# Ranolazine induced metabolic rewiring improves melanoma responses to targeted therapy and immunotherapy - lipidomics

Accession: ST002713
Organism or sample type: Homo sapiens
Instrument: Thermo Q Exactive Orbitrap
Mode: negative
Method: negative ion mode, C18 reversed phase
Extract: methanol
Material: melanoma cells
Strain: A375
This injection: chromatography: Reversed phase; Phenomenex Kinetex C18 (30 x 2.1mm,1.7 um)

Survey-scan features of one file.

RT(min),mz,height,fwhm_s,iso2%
0.18,606.0745,3.7e6,3,-
0.18,565.0478,1.9e6,3,-
0.18,426.0224,7.2e5,6,-
0.20,306.0766,3.2e7,4,-
0.20,146.0448,1.0e7,4,-
0.20,218.1029,1.0e7,4,-
0.20,134.8935,7.5e6,3,-
0.20,328.0587,6.1e6,5,-
0.20,136.8905,2.8e6,3,-
0.20,285.0729,1.8e6,3,-
0.20,302.0518,1.6e6,3,-
0.20,204.0039,1.5e6,4,-
0.20,191.0190,1.5e6,3,-
0.20,320.0624,1.4e6,3,-
0.20,303.0835,1.4e6,3,-
0.20,216.9280,9.9e5,5,-
0.20,135.8936,9.5e5,3,-
0.20,242.0798,7.2e5,9,-
0.20,240.0512,6.9e5,3,-
0.20,184.9848,6.6e5,3,-
0.20,198.9173,4.9e5,7,-
0.20,259.0226,3.8e5,3,-
0.22,154.9272,4.8e6,6,-
0.22,210.8418,4.6e6,4,-
0.22,234.8686,4.5e6,5,-
0.22,152.8826,3.5e6,5,-
0.22,150.8855,3.3e6,4,-
0.22,236.8657,3.1e6,5,-
0.22,470.6975,2.4e6,4,-
0.22,212.8389,2.3e6,4,-
0.22,412.7389,2.1e6,4,-
0.22,408.7449,1.9e6,4,-
0.22,156.9243,1.7e6,6,-
0.22,168.0269,1.2e6,7,-
0.22,296.8216,1.2e6,5,-
0.22,154.8797,1.2e6,4,-
0.22,468.7183,8.8e5,4,-
0.22,145.0608,5.7e5,6,-
0.22,352.8001,4.8e5,5,-
0.22,494.7237,3.9e5,5,-
